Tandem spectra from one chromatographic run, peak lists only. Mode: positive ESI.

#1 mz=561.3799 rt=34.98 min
431.5075 8
441.4865 12
447.5351 7
448.4061 9
449.3428 7
476.2642 8
477.5026 8
501.5899 32
503.4765 32
504.6544 8
505.4151 21
515.5918 7
516.4681 9
525.5810 10
529.7194 11
542.6158 34
543.5569 100
544.5781 22

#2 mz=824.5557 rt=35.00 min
498.4652 15
556.3903 15
635.6100 15
639.6637 45
683.9203 22
724.6851 19
737.7483 22
739.6001 36
762.8098 25
764.7808 33
765.6049 39
766.5895 23
772.8912 13
781.7158 13
788.6893 32
789.7648 12
806.6678 100
807.6851 39

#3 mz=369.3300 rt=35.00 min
95.0854 5
109.1009 4
121.0281 18
149.0593 100
243.1733 5
245.1532 8
257.1165 6
271.1688 6
285.1836 5
311.3112 3
313.1793 20
323.3498 7
324.3253 30
326.3405 5
327.0773 4
327.3441 5
351.3438 10
369.3314 8

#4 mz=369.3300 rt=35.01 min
85.1031 74
111.0287 3
149.1207 40
151.1340 3
229.2594 3
243.0619 100
259.2613 3
267.2641 48
268.1886 3
283.3521 3
285.2931 38
309.2756 4
313.1126 38
323.2981 2
327.2491 8
339.2909 21
340.3123 4
341.4049 12

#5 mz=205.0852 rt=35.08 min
103.0858 3
104.0891 3
105.1021 7
110.0066 8
111.0789 5
120.0994 3
121.1635 25
134.0914 14
135.1066 37
145.0152 7
146.8733 18
149.0856 100
160.2083 6
162.0528 20
164.0891 4
177.1598 15
187.1853 98
188.1140 36

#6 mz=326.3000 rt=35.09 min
88.0121 2
125.1369 2
137.1233 2
228.2389 12
249.1733 8
267.3286 100
268.3088 14
284.2681 10
308.3559 9

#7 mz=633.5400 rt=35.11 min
364.3700 2
365.3321 3
476.5250 6
477.5155 16
478.5367 17
504.6048 3
518.5602 3
519.5447 27
520.5171 100
521.5008 99
522.3989 3
615.5751 4
617.6455 2
618.6594 3

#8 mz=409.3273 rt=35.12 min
95.0849 3
97.0742 2
109.0831 5
111.0874 3
123.0541 14
137.1773 4
151.1787 3
165.1607 4
179.1263 2
349.3464 6
351.3571 4
352.3741 7
353.2671 100
354.0126 3
363.3252 2
390.4015 12
391.3785 53
392.3612 3

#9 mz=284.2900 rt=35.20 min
111.1120 4
123.0782 7
164.1486 4
166.1944 11
169.0919 5
203.0682 5
208.1700 4
212.2228 8
224.1786 17
225.1347 5
227.0623 5
240.2954 11
242.2220 7
248.1268 17
249.2115 12
266.2456 100
267.2867 35
276.2371 4

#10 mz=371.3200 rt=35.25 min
111.0742 7
129.0410 28
147.0941 25
194.9228 3
203.1317 4
241.2554 27
259.1399 100
315.3488 7
324.3655 5
325.3762 2
329.1967 24
335.2956 20
354.2071 5

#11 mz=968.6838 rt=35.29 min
111.0438 3
171.1375 16
227.1998 100
283.2624 17

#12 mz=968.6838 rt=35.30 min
227.1927 100
283.2867 31
359.4173 3
950.7374 8
951.8628 13

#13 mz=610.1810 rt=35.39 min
140.1425 2
149.0444 39
167.0549 15
221.0836 44
225.0421 9
239.0941 30
266.9989 3
268.9772 5
281.0503 24
285.0086 100
299.0607 44
339.0377 2
344.9752 19
355.0688 80
359.0279 3
400.9833 19
415.0356 7
418.9940 20

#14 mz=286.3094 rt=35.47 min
167.0145 3
177.1696 3
230.1152 4
242.0294 3
254.1642 2
268.3182 100
269.1793 20
270.0275 3

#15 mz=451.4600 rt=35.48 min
140.0796 100
329.3537 3
335.3640 2
369.3821 3
376.4431 2
377.3778 15
391.4328 7
393.3336 3
395.2675 8
405.4944 2
415.2404 3
419.3718 2
432.5002 3
433.4214 59
434.4266 7

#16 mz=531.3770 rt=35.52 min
109.1009 4
123.1168 3
227.0824 9
269.0931 6
292.2010 3
321.1246 6
325.1544 4
363.1363 11
377.1867 100
419.1971 89
433.2490 62
475.2586 43
489.3127 11

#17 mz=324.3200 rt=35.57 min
74.0731 9
81.0908 5
95.1245 8
111.1346 25
125.1629 13
126.0993 5
137.1453 4
163.1564 5
184.1987 13
198.1808 7
207.2598 5
209.2420 7
226.2583 25
268.3180 15
305.3729 4
306.3133 38
307.3577 100
308.1866 5

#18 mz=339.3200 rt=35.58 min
95.0439 3
109.1387 4
111.0184 4
123.0821 3
151.1708 3
165.1434 3
195.1775 3
213.2607 6
225.2420 6
227.1781 4
235.2323 3
241.2312 6
255.3125 8
269.2583 5
283.3019 9
303.3419 17
321.3519 100
322.3133 4

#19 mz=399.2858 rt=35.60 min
143.0657 7
199.0460 16
217.2323 5
255.2072 20
273.2022 11
279.2360 33
299.1768 100
323.3870 4
339.3109 9
341.3150 5
342.3485 7
343.3264 13
353.4181 6
363.3960 5
371.3836 7
380.4302 28
381.4068 55
382.3464 21

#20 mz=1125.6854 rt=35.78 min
567.3936 36
661.6350 22
711.4791 23
739.6897 29
761.7113 49
785.6346 20
791.5437 26
800.1487 22
844.4825 32
947.4767 32
985.6783 22
1053.7939 21
1061.5588 49
1067.6487 100
1081.9166 35
1090.0630 31
1107.8856 69
1109.0027 37

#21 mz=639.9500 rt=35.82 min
95.0854 3
99.0440 3
109.1006 2
111.0438 3
133.0855 9
155.0700 4
177.1113 3
227.2001 99
228.2035 11
255.2312 100
256.2347 10
583.2519 3

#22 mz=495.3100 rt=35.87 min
201.2389 7
301.3400 8
373.4183 6
382.4621 8
411.3541 6
435.1994 21
437.4208 22
438.4924 6
439.4281 19
449.5038 18
451.5399 8
453.3849 12
459.4442 10
462.8126 6
463.4903 91
476.5775 28
477.5499 100
478.5700 17

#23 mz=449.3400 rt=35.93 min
109.1209 4
123.1335 7
151.0738 4
305.1207 3
347.3953 3
349.3673 4
375.4141 4
388.7388 4
389.3539 25
391.4032 9
393.2552 8
403.3613 7
413.4648 9
417.3966 4
419.3872 13
421.4344 3
431.4312 100
432.3399 6

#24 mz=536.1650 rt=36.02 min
117.0697 4
123.1167 3
140.1429 5
149.0445 48
167.0549 19
221.0837 8
223.0630 7
225.0426 2
239.0944 7
281.0503 50
299.0609 100
311.2943 4
341.0169 6
344.9755 19
359.0274 17
415.0355 46
499.4527 2
503.1049 3

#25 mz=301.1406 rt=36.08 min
140.1871 33
147.1671 12
149.1921 8
153.1359 9
170.9658 19
201.2233 12
203.1679 10
204.1773 6
227.1072 10
241.1087 36
245.2684 30
255.3163 10
257.2849 7
259.2253 8
264.2668 17
265.1668 13
282.2622 100
283.2589 70

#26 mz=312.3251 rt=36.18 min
118.1167 5
165.1418 5
195.1243 5
208.0526 5
220.1494 8
234.2040 5
250.1801 5
252.1433 8
254.2648 6
255.2929 7
256.3144 7
268.2810 10
270.2753 5
276.2282 10
277.3166 6
279.3361 4
294.2865 100
295.2948 26

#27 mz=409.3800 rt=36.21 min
109.0974 6
123.0816 9
151.0755 5
171.1284 5
199.1192 6
335.2785 7
349.3868 13
351.3478 8
353.2734 37
364.4148 20
365.4402 5
367.3175 7
373.3656 14
377.3759 7
381.4274 5
390.4111 14
391.3986 100
392.3433 6

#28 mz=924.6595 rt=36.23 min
111.0438 3
171.1374 14
227.1998 100
283.2624 14

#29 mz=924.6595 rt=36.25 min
227.1670 100
283.2139 25
906.4163 4
907.6633 12

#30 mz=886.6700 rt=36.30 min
227.1999 100
228.2032 63
229.2060 15

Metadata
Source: Homo sapiens
MS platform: LTQ Orbitrap Velos
Study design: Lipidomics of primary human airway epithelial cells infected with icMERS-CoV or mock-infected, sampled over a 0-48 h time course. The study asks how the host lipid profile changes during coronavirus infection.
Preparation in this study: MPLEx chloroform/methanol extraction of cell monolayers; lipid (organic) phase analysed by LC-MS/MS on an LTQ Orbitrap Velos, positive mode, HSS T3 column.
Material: primary human airway epithelial cells
Time: 48 h
Method: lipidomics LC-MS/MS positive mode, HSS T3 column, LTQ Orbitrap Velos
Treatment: mock infection
Study: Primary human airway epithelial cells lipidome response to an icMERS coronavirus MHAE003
